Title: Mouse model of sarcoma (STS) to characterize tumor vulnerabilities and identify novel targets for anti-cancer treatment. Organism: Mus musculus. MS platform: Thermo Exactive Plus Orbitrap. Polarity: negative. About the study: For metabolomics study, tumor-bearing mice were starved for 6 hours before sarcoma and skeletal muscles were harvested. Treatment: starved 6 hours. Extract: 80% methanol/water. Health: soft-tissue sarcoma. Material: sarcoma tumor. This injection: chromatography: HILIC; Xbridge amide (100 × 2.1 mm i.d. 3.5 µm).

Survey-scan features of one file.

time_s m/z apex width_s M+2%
104 395.190 2.8e4 6 -
104 203.989 2.7e4 16 -
104 209.155 2.4e4 10 -
104 74.802 2.1e4 5 -
105 146.966 3.4e5 6 -
105 233.155 3.4e5 8 -
105 404.187 3.3e5 8 -
105 411.160 2.8e5 8 -
105 213.150 2.5e5 6 -
105 337.237 2.4e5 11 -
105 197.097 2.1e5 10 -
105 211.076 2.0e5 7 -
105 254.912 1.9e5 8 -
105 745.505 1.6e5 11 -
105 183.139 1.6e5 5 -
105 537.488 1.5e5 7 -
105 70.313 1.4e5 10 -
105 313.079 1.4e5 7 -
105 210.107 1.2e5 6 -
105 301.160 1.2e5 6 -
105 382.239 1.1e5 6 -
105 213.092 1.1e5 8 -
105 115.004 9.3e4 7 -
105 315.197 9.3e4 11 -
105 221.082 8.4e4 9 -
105 363.252 8.0e4 11 -
105 256.910 7.9e4 8 -
105 392.132 7.8e4 7 -
105 773.536 7.7e4 12 -
105 267.197 7.5e4 9 -
105 185.061 7.4e4 5 -
105 209.949 6.8e4 5 -
105 167.108 6.4e4 9 -
105 191.144 6.4e4 11 -
105 191.108 5.7e4 12 -
105 129.019 5.4e4 6 -
105 410.222 2.5e4 6 -
105 71.072 1.6e4 7 -
106 166.979 3.3e5 7 -
106 239.159 3.2e5 9 -
106 239.060 2.8e5 9 -
106 311.223 2.1e5 7 -
106 200.108 1.9e5 8 -
106 641.407 1.9e5 7 -
106 223.029 1.7e5 9 -
106 149.097 1.1e5 8 -
106 189.129 1.1e5 7 -
106 202.051 1.0e5 6 -
106 385.166 9.5e4 7 -
106 483.273 7.6e4 6 -
106 197.061 7.5e4 8 -
106 265.181 6.6e4 11 -
106 333.113 6.4e4 8 -
106 510.228 5.6e4 6 -
106 563.505 4.9e4 5 -
106 192.103 4.4e4 5 -
106 119.995 4.4e4 5 -
106 235.170 4.3e4 6 -
107 134.007 2.4e5 6 -
107 293.191 2.2e5 8 -
107 101.061 2.1e5 29 -
107 118.030 1.6e5 7 -
107 425.151 1.3e5 8 -
107 155.108 1.2e5 7 -
107 313.238 1.1e5 5 -
107 667.422 9.2e4 6 -
107 263.129 8.2e4 5 -
107 143.050 8.0e4 6 -
107 387.233 5.6e4 5 -
107 205.123 4.9e4 6 -
107 207.139 2.2e4 12 -
109 194.989 3.1e5 6 -
109 164.978 3.0e5 6 -
109 451.229 1.7e5 6 -
109 477.245 1.3e5 5 -
109 309.207 1.2e5 9 -
109 294.244 1.1e5 6 -
109 95.952 9.7e4 6 -
109 315.233 8.7e4 12 -
109 370.260 7.8e4 5 -
109 257.984 7.7e4 5 -
109 149.061 7.7e4 9 -
109 436.343 7.4e4 6 -
109 145.080 6.1e4 5 -
109 177.092 5.0e4 7 -
109 149.010 4.5e4 8 -
109 180.049 3.6e4 7 -
110 165.041 2.9e5 11 -
110 94.981 2.8e5 7 -
110 213.056 2.6e5 8 -
110 355.228 2.2e5 6 -
110 461.291 2.0e5 6 -
110 171.096 1.9e5 7 -
110 187.134 1.9e5 5 -
110 179.071 1.6e5 6 -
110 453.157 1.5e5 6 -
110 141.092 1.2e5 5 -
110 309.222 1.1e5 6 -
110 156.060 1.1e5 5 -
110 695.315 1.0e5 7 -
110 265.108 1.0e5 6 -
110 317.249 9.5e4 8 -
110 424.286 9.3e4 6 -
110 119.050 8.9e4 7 -
110 295.264 8.6e4 7 -
110 159.103 8.0e4 10 -
110 211.134 8.0e4 12 -
110 372.276 7.8e4 6 -
110 330.265 7.8e4 5 -
110 296.260 6.9e4 5 -
110 241.108 5.0e4 12 -
110 153.092 4.9e4 11 -
110 227.165 4.8e4 5 -
110 211.059 3.2e4 8 -
111 413.291 2.9e5 6 -
111 178.054 2.9e5 5 -
111 437.291 2.7e5 6 -
111 144.045 2.6e5 6 -
111 151.040 2.4e5 6 -
111 173.075 2.3e5 5 -
111 309.280 2.1e5 6 -
111 512.268 1.9e5 4 -
111 498.289 1.7e5 5 -
111 261.222 1.7e5 16 -
111 438.303 1.6e5 6 -
111 395.296 1.1e5 6 -
111 253.145 1.1e5 6 -
111 338.270 9.5e4 5 -
111 167.071 9.4e4 6 -
111 136.017 8.9e4 4 -
111 198.071 8.2e4 5 -
111 181.087 8.1e4 6 -
111 225.113 7.9e4 8 -
111 297.134 7.7e4 6 -
111 344.281 7.5e4 4 -
111 199.134 7.2e4 8 -
111 197.082 6.9e4 8 -
111 223.098 6.8e4 6 -
111 278.249 6.8e4 5 -
111 76.970 6.8e4 9 -
111 80.965 6.7e4 8 -
111 157.087 6.4e4 12 -
111 220.098 6.3e4 7 -
111 141.056 5.9e4 12 -
111 163.112 5.8e4 7 -
111 207.103 5.8e4 6 -
111 125.061 5.7e4 11 -
111 109.029 5.7e4 9 -
111 183.103 5.5e4 12 -
111 199.097 5.2e4 13 -
111 97.030 5.2e4 11 -
111 139.076 4.9e4 6 -
111 311.187 4.9e4 7 -
111 169.087 4.9e4 21 -
111 70.817 4.9e4 6 -
111 163.076 4.8e4 7 -
111 281.140 4.7e4 6 -
111 127.076 4.7e4 10 -
111 267.160 4.6e4 9 -
111 165.092 4.6e4 7 -
111 120.045 4.4e4 5 -
111 325.166 4.3e4 9 -
111 237.114 4.3e4 7 -
111 151.076 3.9e4 12 -
111 251.129 3.8e4 7 -
111 355.177 3.7e4 6 -
111 197.118 3.7e4 8 -
111 155.071 3.6e4 26 -
111 253.108 3.6e4 8 -
111 137.061 3.5e4 8 -
111 379.265 3.4e4 6 -
111 115.921 3.3e4 12 -
111 269.103 3.1e4 9 -
111 313.130 3.0e4 8 -
111 301.167 2.9e4 7 -
111 136.040 2.8e4 7 -
111 195.066 2.5e4 7 -
112 135.045 2.3e5 13 -
112 249.150 5.4e4 7 -
112 165.056 5.3e4 13 -
112 99.045 5.1e4 11 -
112 127.040 4.4e4 18 -
112 211.098 3.6e4 10 -
112 139.040 3.0e4 20 -
112 107.050 2.8e4 7 -
112 213.113 2.7e4 10 -
112 257.103 2.7e4 13 -
112 343.177 2.1e4 11 -
113 599.321 2.3e5 6 -
113 619.291 1.5e5 6 -
113 421.143 1.2e5 10 -
113 230.965 1.2e5 10 -
113 242.176 1.0e5 6 -
113 410.222 9.9e4 6 -
113 335.256 9.7e4 16 -
113 330.135 8.8e4 5 -
113 568.269 8.6e4 5 -
113 524.299 7.4e4 5 -
113 621.336 7.2e4 6 -
113 341.096 5.1e4 12 -
113 171.066 3.6e4 20 -
113 99.007 3.4e4 11 -
113 111.045 3.1e4 12 -
113 362.177 3.0e4 8 -
113 412.219 3.0e4 17 -
115 197.808 2.7e5 10 -
115 195.811 2.1e5 11 -
115 171.103 1.4e5 10 -
115 227.128 6.0e4 7 -
115 161.009 3.9e4 16 -
115 201.802 3.0e4 10 -
115 145.087 2.6e4 8 -
115 229.109 2.0e4 11 -
116 134.895 3.3e5 31 -
116 199.805 1.3e5 11 -
116 89.021 1.3e5 4 -
116 189.004 1.2e5 16 -
116 136.892 1.0e5 31 -
116 159.015 1.0e5 7 -
116 321.095 6.3e4 7 -
116 112.923 6.2e4 8 -
116 170.911 5.2e4 18 -
116 188.072 5.0e4 10 -
116 236.093 4.1e4 7 -
116 74.025 3.2e4 11 -
116 132.049 3.0e4 11 -
116 143.071 3.0e4 20 -
116 271.119 2.9e4 8 -
116 118.969 2.8e4 22 -
116 257.139 2.4e4 8 -
116 215.010 2.3e4 30 -
116 231.124 1.9e4 5 -
116 157.051 1.9e4 19 -
117 192.067 2.6e5 11 -
117 192.959 2.5e5 10 -
117 176.981 2.3e5 8 50
117 123.902 1.9e5 20 -
117 174.993 1.4e5 8 -
117 202.026 1.4e5 8 -
117 126.903 1.2e5 8 -
117 96.970 1.1e5 12 -
117 110.926 8.9e4 8 -
117 194.956 8.5e4 10 -
117 172.098 8.1e4 11 -
117 128.901 8.0e4 8 -
117 116.972 8.0e4 20 -
117 202.108 7.4e4 8 -
117 168.914 7.4e4 10 -
117 125.900 7.2e4 8 -
117 116.072 6.3e4 36 -
117 150.948 6.0e4 7 -
117 129.019 5.9e4 7 -
117 154.934 5.5e4 10 -
117 164.836 5.4e4 11 -
117 256.134 5.0e4 18 -
117 204.067 4.8e4 10 -
117 135.895 4.3e4 29 -
117 134.865 4.2e4 19 -
117 189.008 4.1e4 7 -
117 127.897 3.4e4 13 -
117 206.082 3.4e4 8 -
117 215.093 3.1e4 8 -
117 285.135 3.0e4 11 -
117 136.863 2.9e4 12 -
117 113.061 2.7e4 11 -
117 166.025 2.5e4 8 -
117 243.124 2.4e4 11 -
117 153.869 2.4e4 8 -
117 188.093 2.4e4 8 -
118 162.839 2.1e5 11 -
118 160.842 2.0e5 11 -
118 131.071 1.8e5 11 -
118 247.014 1.2e5 8 -
118 259.941 1.0e5 7 -
118 130.087 9.8e4 37 -
118 171.015 9.8e4 7 -
118 178.051 9.6e4 24 -
118 198.925 8.5e4 19 -
118 162.843 7.8e4 8 -
118 152.937 7.4e4 10 -
118 171.889 6.6e4 10 -
118 164.839 5.7e4 8 -
118 98.025 5.7e4 25 -
118 186.925 5.1e4 7 -
118 162.948 4.6e4 6 -
118 78.959 4.5e4 18 -
118 148.968 4.5e4 7 -
118 173.886 4.2e4 8 -
118 220.996 3.8e4 7 -
118 185.082 3.7e4 12 -
118 210.942 3.7e4 6 -
118 158.082 3.2e4 24 -
118 347.040 3.1e4 8 -
118 232.976 2.9e4 7 -
118 160.063 2.8e4 11 -
118 79.957 2.7e4 13 -
118 212.939 2.6e4 14 -
118 250.996 2.6e4 8 -
118 121.944 2.5e4 18 -
118 132.900 2.2e4 7 -
118 263.935 2.1e4 7 -
119 159.905 1.8e5 7 -
119 146.983 1.3e5 14 -
119 146.970 1.1e5 10 -
119 261.938 8.4e4 8 -
119 231.036 7.3e4 7 -
119 222.969 6.8e4 17 -
119 119.947 6.4e4 13 -
119 89.015 6.0e4 6 -
119 206.992 4.2e4 8 -
119 201.113 4.2e4 28 -
119 252.980 3.5e4 13 -
119 237.002 3.3e4 14 -
119 114.056 3.2e4 29 -
119 89.013 2.9e4 10 -
119 166.836 2.8e4 6 -
119 286.960 2.5e4 5 -
119 174.839 2.5e4 5 -
121 171.027 1.2e5 18 -
121 223.977 1.1e5 19 -
121 201.038 5.2e4 13 -
121 167.017 3.5e4 22 -
122 144.870 2.5e5 11 -
122 148.980 3.5e4 17 -
122 74.033 2.3e4 30 -
122 283.285 1.8e4 14 -
122 771.522 1.5e4 8 -
123 280.265 8.6e4 13 -
123 89.015 7.3e4 13 -
123 225.974 4.0e4 13 -
123 206.822 1.5e4 11 -
124 146.867 3.4e5 12 -
124 340.286 1.7e5 12 -
124 336.249 1.6e5 17 -
124 384.312 1.6e5 14 -
124 301.254 1.2e5 14 -
124 138.875 7.6e4 18 -
124 112.988 6.6e4 11 -
124 316.241 6.3e4 13 -
124 388.307 5.8e4 11 -
124 360.268 5.0e4 10 -
124 75.009 4.9e4 25 -
124 135.990 3.5e4 30 -
124 464.277 2.9e4 11 -
124 95.025 2.5e4 17 -
124 150.887 2.5e4 23 -
124 461.088 1.2e4 18 -
125 117.056 3.1e5 14 -
125 365.247 1.3e5 12 31
125 415.307 1.3e5 13 -
125 178.000 9.8e4 24 -
125 285.020 4.2e4 13 -
125 391.263 4.1e4 14 -
125 263.041 4.0e4 10 -
125 319.241 4.0e4 24 -
125 79.957 2.9e4 11 -
125 181.974 2.5e4 7 -
125 295.067 1.5e4 10 -
125 134.897 9.4e3 20 -
127 205.035 1.4e5 13 -
127 89.020 1.3e5 5 -
127 200.922 5.1e4 19 -
127 145.014 4.1e4 13 -
127 152.884 3.4e4 18 -
127 125.900 2.8e4 5 -
127 128.035 1.9e4 18 -
127 234.158 1.5e4 11 -
127 143.035 1.4e4 14 -
127 83.014 1.4e4 11 -
127 171.020 1.2e4 14 -
128 243.009 2.1e5 13 -
128 145.051 1.3e5 17 -
128 182.947 1.0e5 18 -
128 283.083 8.3e4 27 -
128 189.040 4.0e4 23 -
128 204.825 2.6e4 16 -
128 268.031 1.8e4 8 -
128 202.828 1.8e4 14 -
128 192.103 1.4e4 11 -
129 148.864 1.5e5 18 -
129 184.944 8.3e4 18 -
129 298.990 8.1e4 16 -
129 186.942 2.5e4 14 -
129 223.009 2.4e4 14 -
129 150.861 1.7e4 8 -
129 222.011 1.6e4 14 -
129 192.034 1.6e4 13 -
130 173.009 1.8e5 16 -
130 103.004 4.8e4 19 -
130 125.900 3.7e4 5 -
130 180.016 2.5e4 27 -
130 175.025 2.3e4 10 -
130 124.988 2.0e4 14 -
130 104.018 1.5e4 17 -
131 326.307 2.4e5 12 -
131 208.986 1.6e5 13 37
131 96.922 1.2e5 27 -
131 372.312 9.1e4 14 -
131 136.877 8.4e4 16 -
131 181.051 8.0e4 36 -
